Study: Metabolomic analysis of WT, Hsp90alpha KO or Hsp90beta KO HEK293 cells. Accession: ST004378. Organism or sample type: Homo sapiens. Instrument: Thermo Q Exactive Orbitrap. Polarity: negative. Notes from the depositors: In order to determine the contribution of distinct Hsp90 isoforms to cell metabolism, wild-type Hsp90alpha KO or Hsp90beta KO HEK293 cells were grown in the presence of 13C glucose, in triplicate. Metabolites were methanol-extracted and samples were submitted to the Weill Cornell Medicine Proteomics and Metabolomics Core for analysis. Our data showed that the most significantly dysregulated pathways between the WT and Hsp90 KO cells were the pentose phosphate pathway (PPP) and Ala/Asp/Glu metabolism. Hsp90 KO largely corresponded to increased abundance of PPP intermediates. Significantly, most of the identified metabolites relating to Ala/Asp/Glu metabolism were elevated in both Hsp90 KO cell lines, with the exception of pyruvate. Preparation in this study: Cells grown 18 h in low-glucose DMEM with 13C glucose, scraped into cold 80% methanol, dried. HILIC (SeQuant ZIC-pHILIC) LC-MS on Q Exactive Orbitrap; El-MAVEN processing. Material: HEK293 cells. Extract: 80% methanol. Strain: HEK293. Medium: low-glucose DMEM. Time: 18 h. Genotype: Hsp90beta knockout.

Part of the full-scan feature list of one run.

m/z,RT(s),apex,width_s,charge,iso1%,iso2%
122.025,13,1.5e5,12,1,12,-
130.061,14,4.7e4,12,-,-,-
128.031,24,3.5e4,23,-,-,-
123.902,25,3.4e4,36,-,-,-
130.061,28,4.0e4,19,-,-,-
122.025,33,1.5e5,16,-,-,-
128.030,34,4.5e4,45,-,-,-
128.044,37,3.4e4,12,-,-,-
128.031,44,3.9e4,29,-,-,-
130.061,45,4.1e4,11,-,-,-
122.025,56,1.5e5,15,-,-,-
128.045,56,3.4e4,43,-,-,-
130.061,64,4.5e4,33,-,-,-
119.039,64,3.5e4,76,-,-,-
155.002,68,2.2e5,197,-,-,-
192.876,69,3.5e4,85,-,-,-
122.025,71,1.5e5,40,-,-,-
128.031,73,3.9e4,20,-,-,-
248.838,77,3.9e4,76,-,-,-
208.845,84,5.4e4,92,-,-,-
212.839,84,3.5e4,88,-,-,-
210.842,85,7.4e4,85,-,-,-
198.892,85,5.1e4,81,-,-,-
190.879,85,3.9e4,75,-,-,-
130.061,87,4.2e4,16,-,-,-
128.031,89,3.7e4,24,-,-,-
268.801,91,5.0e4,76,-,-,-
250.835,96,4.6e4,76,-,-,-
130.060,100,4.5e4,9,-,-,-
445.353,104,1.0e5,15,1,29,-
100.737,104,5.2e4,5,-,-,-
729.598,104,3.2e4,10,-,-,-
655.557,105,4.4e5,15,1,42,11
627.526,105,2.7e5,11,1,46,12
104.333,105,7.7e4,10,-,-,-
631.513,105,5.6e4,9,-,-,-
112.999,106,4.3e5,6,-,-,-
100.738,106,7.3e4,6,-,-,-
818.605,106,7.1e4,13,1,52,-
392.299,106,5.0e4,18,-,-,-
